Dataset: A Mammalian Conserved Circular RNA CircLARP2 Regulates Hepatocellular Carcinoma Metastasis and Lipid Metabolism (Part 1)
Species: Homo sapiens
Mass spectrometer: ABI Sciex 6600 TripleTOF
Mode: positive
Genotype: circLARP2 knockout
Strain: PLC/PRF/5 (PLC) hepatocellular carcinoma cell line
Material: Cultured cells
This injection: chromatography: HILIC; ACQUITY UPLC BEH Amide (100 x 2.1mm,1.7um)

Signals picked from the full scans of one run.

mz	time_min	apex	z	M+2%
326.3048	2.74	1.7e6	1	-
550.3859	2.76	6.4e6	1	6
489.2604	2.76	3.3e6	1	-
436.3544	2.76	2.6e6	1	5
381.2417	2.76	2.4e6	1	-
336.3255	2.76	1.7e6	1	-
297.2895	2.78	4.2e6	1	-
511.5191	2.78	1.8e6	1	-
278.2450	2.79	1.7e6	1	-
298.3463	2.81	2.3e6	1	-
504.3050	2.83	1.5e6	1	-
482.3234	2.88	7.3e6	1	4
660.4026	2.95	1.8e6	1	-
631.5245	2.95	1.8e6	1	21
284.3306	2.95	1.5e6	-	-
265.2520	2.97	2.1e7	1	2
647.5021	2.97	1.9e7	1	7
407.2571	2.97	1.2e7	1	-
366.2308	2.97	1.1e7	1	3
247.2415	2.97	1.0e7	1	-
582.5234	2.97	7.2e6	2	-
585.5317	2.97	6.4e6	1	10
270.3149	2.97	5.8e6	1	-
353.2656	2.97	4.5e6	-	-
426.2881	2.97	3.6e6	1	-
441.8878	2.97	3.3e6	2	-
637.4734	2.97	3.2e6	1	34
723.1584	2.97	3.1e6	2	-
928.7731	2.97	3.0e6	1	21
226.2160	2.97	3.0e6	1	-
240.2316	2.97	2.8e6	1	-
508.3397	2.97	2.6e6	1	-
299.3052	2.97	2.6e6	1	-
212.2004	2.97	2.4e6	1	-
918.7444	2.97	2.1e6	1	41
361.2517	2.97	1.7e6	1	-
434.2181	2.97	1.6e6	1	-
356.2610	2.97	1.6e6	1	-
330.2456	2.97	1.5e6	-	-
574.5343	2.97	1.5e6	2	-
557.3874	3.02	2.1e6	1	-
696.5069	3.03	1.7e6	1	-
508.3754	3.05	1.5e7	1	5
397.2917	3.05	1.0e7	1	3
415.2357	3.05	2.1e6	1	-
408.3077	3.07	4.8e6	1	-
250.1773	3.07	2.4e6	1	-
266.1722	3.07	1.5e6	-	-
226.1797	3.10	1.9e6	1	-
431.3836	3.12	1.0e7	1	4
228.1954	3.12	4.0e6	1	-
424.2815	3.12	1.5e6	1	-
510.3918	3.24	2.1e6	1	5
411.3074	3.31	2.1e7	1	3
466.3288	3.31	7.7e6	1	4
431.3836	3.40	1.1e7	1	4
228.1955	3.40	3.6e6	1	-
408.3078	3.40	1.6e6	1	-
244.1904	3.40	1.6e6	1	-
437.3232	3.40	1.5e6	1	-
413.3230	3.49	2.2e7	1	3
391.3411	3.49	1.8e6	1	4
436.3990	3.51	1.6e6	1	-
439.3390	3.60	1.9e6	1	4
398.4351	3.69	1.8e6	1	5
328.3205	3.78	2.1e6	1	-
423.4664	3.80	1.6e6	1	5
415.2981	3.88	1.8e6	1	-
339.2867	3.99	2.6e6	1	-
284.2942	4.14	2.5e7	1	2
325.3207	4.14	1.7e6	1	-
365.3020	4.15	2.1e6	1	4
310.3098	4.29	5.8e6	1	2
332.2918	4.29	2.6e6	1	-
558.4358	4.51	1.2e7	1	11
381.2967	4.53	5.9e6	1	2
443.2672	4.53	1.7e6	1	-
425.3228	4.56	5.1e6	1	4
358.3072	4.58	1.7e6	1	-
485.5031	4.63	5.4e6	1	6
336.3254	4.63	2.8e6	1	-
536.4065	4.63	2.3e6	1	-
423.3360	4.63	1.5e6	1	-
478.3882	4.68	1.7e6	1	-
209.0804	4.70	1.1e7	1	-
279.1584	4.70	5.5e6	1	-
464.3725	4.70	5.1e6	1	-
543.2230	4.70	4.9e6	1	4
865.5115	4.70	3.0e6	1	-
492.4036	4.70	2.5e6	-	-
516.2622	4.70	2.5e6	1	-
798.5859	4.70	1.9e6	-	-
611.2098	4.70	1.8e6	1	-
301.1402	4.70	1.7e6	-	-
819.5155	4.70	1.5e6	-	-
288.9214	4.78	2.8e6	-	-
456.4402	4.83	1.5e7	1	4
449.3519	4.87	2.9e6	1	-
494.3598	5.03	4.1e6	1	4
407.3850	5.10	1.7e6	1	-
441.3544	5.23	4.7e6	1	5
471.1045	5.32	6.7e6	1	61
473.3171	5.42	7.7e6	1	6
518.3750	5.42	3.3e6	1	8
417.2544	5.42	1.6e6	1	-
471.1047	5.67	1.9e6	1	70
606.4484	5.95	2.3e6	1	8
367.3177	5.95	1.5e6	1	-
660.4247	6.08	3.6e6	1	13
615.3667	6.08	2.4e6	1	12
312.3253	6.15	3.3e6	1	-
697.6563	6.18	6.1e6	1	12
385.2727	6.20	1.8e6	-	-
376.2966	6.20	1.7e6	1	-
482.3507	6.20	1.5e6	-	-
490.2804	6.20	1.5e6	1	-
321.3144	6.22	2.2e7	1	3
303.3037	6.22	6.0e6	1	-
268.2627	6.22	2.6e6	1	-
254.2471	6.22	2.2e6	-	-
296.2941	6.22	2.0e6	-	-
240.2315	6.22	2.0e6	-	-
226.2159	6.22	1.7e6	-	-
212.2003	6.22	1.6e6	-	-
759.6266	6.23	3.4e6	1	13
422.2929	6.23	3.2e6	1	-
463.3196	6.23	2.9e6	1	-
722.5309	6.23	1.5e6	-	-
355.3673	6.25	1.9e6	1	-
497.3150	6.25	1.7e6	1	-
511.3670	6.25	1.5e6	1	-
647.5104	6.29	3.3e6	1	-
528.4975	6.29	2.3e6	1	-
379.0126	6.30	4.3e6	-	-
586.4671	6.43	3.9e6	1	12
513.5346	6.48	2.9e6	1	6
673.5265	6.54	3.2e6	1	10
360.3228	6.54	1.9e6	1	-
484.4715	6.59	1.8e7	1	5
962.6698	6.61	4.7e6	1	24
934.6385	6.61	4.0e6	1	20
955.5678	6.61	3.6e6	1	28
939.5938	6.61	3.1e6	1	19
676.4900	6.75	1.6e6	1	8
484.4716	6.78	8.7e6	1	6
344.2942	6.82	3.6e6	1	-
661.5268	7.07	3.3e6	1	9
776.5784	7.15	7.9e6	1	13
798.5609	7.15	1.5e6	1	-
615.3669	7.17	2.3e6	1	-
719.5684	7.19	2.5e6	1	12
752.5209	7.30	4.2e6	1	12
1372.7934	7.33	1.7e6	1	33
691.5372	7.38	1.8e6	1	11
556.5289	7.47	6.1e6	1	7
780.5391	7.49	1.8e6	1	-
623.5022	7.51	2.4e6	1	11
634.4793	7.56	2.5e6	1	-
608.4636	7.58	6.3e6	1	9
717.5525	7.60	8.8e6	1	11
1356.7978	7.62	1.9e7	1	32
1378.7796	7.62	1.0e7	1	34
339.2887	7.62	4.4e6	1	-
1338.7868	7.62	2.3e6	1	34
1394.7489	7.62	1.5e6	1	36
1373.8243	7.63	2.7e6	1	31
1401.8564	7.63	2.4e6	1	37
1400.7608	7.63	1.6e6	1	35
750.5617	7.67	2.7e6	1	16
878.5677	7.69	2.7e6	1	18
442.3531	7.69	1.9e6	1	-
385.2727	7.71	1.8e6	1	-
843.5129	7.71	1.5e6	-	-
702.5053	7.72	4.1e6	1	12
1153.7179	7.72	3.4e6	1	20
429.3717	7.72	2.4e6	1	-
1175.6999	7.72	2.2e6	1	27
1085.6693	7.72	1.6e6	1	20
520.5078	7.74	2.3e6	1	-
803.5202	7.74	1.5e6	1	-
1350.0775	7.80	4.5e6	1	40
1372.0600	7.80	4.1e6	1	38
379.0128	7.80	2.9e6	-	-
556.5288	7.83	1.8e7	1	5
713.4973	7.83	3.8e6	1	15
722.5333	7.83	2.9e6	-	-
765.5107	7.83	2.8e6	1	-
638.4504	7.83	2.7e6	1	-
759.4941	7.83	2.2e6	1	-
657.5313	7.83	2.1e6	1	-
736.4895	7.83	1.8e6	1	28
842.4460	7.83	1.5e6	-	-
340.3567	7.85	8.9e6	1	-
366.3722	7.85	7.5e6	1	-
800.5183	7.85	6.7e6	1	11
776.5765	7.85	3.7e6	1	-
311.2572	7.85	2.2e6	1	-
623.5020	7.86	4.0e6	1	-
573.4867	7.86	1.5e6	1	-
614.4990	7.88	1.7e6	1	-
1353.0407	7.90	2.5e6	1	39
1375.0206	7.90	1.9e6	-	-
1356.0033	7.92	6.4e6	1	32
1377.9859	7.92	3.6e6	1	-
834.5923	7.92	2.7e6	1	-
856.5738	7.92	2.5e6	1	15
492.4765	7.92	1.8e6	-	-
641.4132	7.92	1.6e6	-	-
816.5830	7.92	1.5e6	1	-
768.4744	7.93	5.7e6	1	-
716.4611	7.93	5.1e6	1	19
541.5658	7.93	3.8e6	1	-
690.5047	7.93	2.9e6	1	-
762.4576	7.93	1.8e6	1	-
750.5639	7.95	4.2e6	1	-
766.5366	7.98	4.4e6	1	-
649.5180	7.98	4.2e6	1	-
1401.0375	7.98	2.1e6	-	-
739.5131	8.00	5.7e6	1	-
826.5344	8.00	5.6e6	1	16
824.5781	8.00	3.0e6	-	-
791.5266	8.00	2.6e6	1	-
720.5305	8.00	1.8e6	2	-
1424.0907	8.02	5.3e6	1	47
1379.0602	8.02	2.3e6	1	-
854.5680	8.04	5.5e6	1	-
1402.1166	8.04	4.8e6	1	51
748.5473	8.04	4.6e6	1	-
664.4663	8.04	2.7e6	1	-
785.5093	8.04	2.1e6	1	-
800.4750	8.04	1.5e6	-	-
1405.0721	8.05	6.7e6	1	44
1427.0531	8.05	5.1e6	1	41
808.5111	8.05	4.6e6	1	-
683.5465	8.05	2.2e6	-	-
1358.8135	8.05	1.6e6	1	-
1430.0152	8.08	5.9e6	1	49
1408.0334	8.10	1.5e7	1	41
794.4897	8.10	2.8e6	1	-
1216.0171	8.10	2.5e6	-	-
882.5880	8.10	2.2e6	1	-
1508.0683	8.10	2.0e6	1	-
788.4727	8.10	1.5e6	-	-
742.4765	8.12	4.7e6	1	21
256.2628	8.12	2.0e6	-	-
283.2623	8.12	1.6e6	-	-
863.4950	8.12	1.6e6	-	-
337.2728	8.14	1.6e6	-	-
842.5960	8.14	1.5e6	-	-
880.5852	8.15	3.2e6	1	-
860.6069	8.15	2.5e6	1	-
719.5692	8.15	2.1e6	-	-
518.4921	8.15	1.5e6	-	-
575.5021	8.20	2.5e7	1	11
876.5578	8.20	1.1e7	1	-
859.5315	8.20	9.6e6	1	-
834.5262	8.20	9.3e6	1	26
881.5132	8.20	6.7e6	1	21
904.5833	8.20	5.4e6	1	-
857.5123	8.20	3.5e6	1	-
776.5193	8.20	3.4e6	1	-
379.0127	8.20	2.4e6	-	-
1458.0473	8.20	2.3e6	1	-
736.4918	8.20	2.1e6	1	-
852.5570	8.22	3.5e6	-	-
676.5243	8.22	1.8e6	-	-
1485.0693	8.23	2.0e6	-	-
728.5207	8.25	2.5e7	1	-
738.5627	8.25	2.2e7	1	11
734.5696	8.25	8.4e6	1	-
1460.0659	8.28	1.3e7	1	41
1434.0502	8.28	1.0e7	1	41
1615.0761	8.28	2.9e6	1	48
1278.8866	8.28	2.7e6	-	-
1484.0636	8.28	1.8e6	-	-
1637.0572	8.28	1.7e6	-	-
393.3378	8.29	5.4e6	-	-
490.4609	8.29	2.2e6	-	-
1771.0953	8.29	1.7e6	-	-
930.6041	8.31	1.3e7	1	18
322.2522	8.31	6.6e6	-	-
923.4969	8.31	2.3e6	1	-
929.5098	8.31	1.6e6	1	-
907.5290	8.32	1.1e7	1	-
734.4949	8.32	1.0e7	1	-
549.4866	8.32	9.3e6	-	-
538.5183	8.32	7.9e6	1	-
621.4864	8.32	7.6e6	1	-
654.5284	8.32	7.6e6	1	-
339.2886	8.32	4.7e6	1	-
594.4845	8.32	2.5e6	-	-
699.5400	8.32	2.4e6	-	-
812.5196	8.32	2.3e6	-	-
774.5633	8.32	2.1e6	1	-
672.5396	8.35	4.1e6	-	-
764.5552	8.35	3.4e6	1	-
492.4766	8.35	3.4e6	1	-
786.5977	8.35	1.8e6	-	-
694.5245	8.37	6.1e6	1	-
762.5418	8.37	6.1e6	1	-
784.5143	8.37	2.9e6	1	-
716.5204	8.38	4.4e6	1	-
550.4895	8.38	3.3e6	1	-
768.4923	8.39	4.2e6	-	-
708.5533	8.39	3.2e6	1	-
820.5051	8.41	2.4e6	1	-
1482.0486	8.43	1.5e6	1	-
769.4951	8.44	2.3e6	1	-
1366.7892	8.44	2.1e6	-	-
1366.4550	8.44	1.9e6	-	-
808.5691	8.46	1.9e7	1	11
760.5108	8.46	5.4e6	-	-
810.5263	8.46	4.7e6	1	-
814.5062	8.46	4.3e6	1	-
662.4738	8.46	4.0e6	1	-
786.4768	8.46	3.4e6	1	32
587.5019	8.46	3.1e6	1	-
764.5807	8.46	2.0e6	-	-
1366.1203	8.46	2.0e6	1	-
521.4556	8.46	1.9e6	1	-
861.5459	8.46	1.7e6	-	-
692.5664	8.47	6.8e6	1	-
742.5359	8.47	6.0e6	1	-
1419.0872	8.49	6.3e6	1	56
1441.0682	8.49	4.8e6	1	29
1400.0914	8.50	3.1e6	1	39
736.5825	8.50	2.9e6	1	-
788.5571	8.52	6.1e6	1	-
1378.1097	8.52	6.0e6	1	37
836.5411	8.52	4.5e6	1	-
671.5470	8.52	3.3e6	-	-
734.5698	8.52	3.3e6	-	-
761.5138	8.52	2.9e6	-	-
906.6001	8.52	2.4e6	1	-
712.4892	8.52	1.8e6	1	-
518.4921	8.52	1.6e6	-	-
662.5100	8.53	8.0e6	1	-
721.5833	8.53	4.8e6	1	-
1445.1054	8.53	4.1e6	1	54
652.4656	8.53	1.9e6	-	-
1467.0845	8.53	1.7e6	1	92
856.5833	8.55	3.9e6	1	21
1486.0815	8.55	3.3e6	1	37
680.5440	8.55	2.7e6	1	-
1382.0762	8.55	2.2e6	-	-
1381.0712	8.55	1.6e6	-	-
834.5845	8.57	6.3e6	1	-
759.5615	8.57	6.3e6	-	-
1512.0942	8.57	2.2e6	1	-
251.2000	8.57	2.1e6	-	-
698.5546	8.57	1.9e6	-	-
848.6066	8.57	1.9e6	1	-
1422.0499	8.57	1.6e6	1	71
788.5202	8.58	9.9e6	1	-
764.5560	8.58	6.1e6	1	-
613.5173	8.58	4.7e6	1	19
506.4919	8.58	2.3e6	1	-
1448.0650	8.58	2.3e6	1	60
647.5020	8.58	2.2e6	-	-
870.5897	8.58	1.8e6	1	-
1103.6783	8.58	1.7e6	-	-
1082.6985	8.58	1.6e6	-	-
1227.7544	8.59	1.2e7	1	-
714.5031	8.59	7.9e6	1	-
1249.7367	8.61	1.9e7	1	31
547.4709	8.61	5.5e6	1	-
1024.6745	8.61	1.8e6	1	-
394.4035	8.61	1.5e6	-	-
1006.6646	8.61	1.5e6	1	-
688.4895	8.63	1.0e7	-	-
1472.0642	8.63	3.2e6	1	-
1536.0965	8.63	3.0e6	1	55
1560.0960	8.63	2.8e6	1	52
1510.0810	8.63	2.3e6	1	-
264.2679	8.63	1.9e6	-	-
790.5283	8.63	1.8e6	-	-
1209.7432	8.63	1.6e6	1	-
818.5067	8.63	1.5e6	1	-
802.5338	8.64	1.6e7	1	-
818.5673	8.65	2.3e7	1	16
1229.7608	8.65	3.7e6	1	-
762.5622	8.65	1.9e6	1	-
1340.8950	8.67	1.2e7	2	-
810.6002	8.67	7.0e6	1	18
878.5725	8.67	3.4e6	1	-
573.8991	8.67	3.4e6	-	-
1040.6689	8.67	2.0e6	-	-
1363.9265	8.67	1.9e6	-	-
906.6042	8.67	1.7e6	1	-
822.5260	8.67	1.6e6	1	-
601.5176	8.69	2.4e7	1	9
738.5052	8.69	1.7e7	1	-
703.5732	8.69	7.4e6	1	-
597.4864	8.69	5.8e6	1	-
736.5828	8.69	3.9e6	1	-
861.5464	8.69	2.6e6	-	-
787.5297	8.69	1.6e6	-	-
894.6003	8.69	1.5e6	-	-
686.5076	8.70	2.3e6	1	-
1498.0799	8.70	1.6e6	1	-
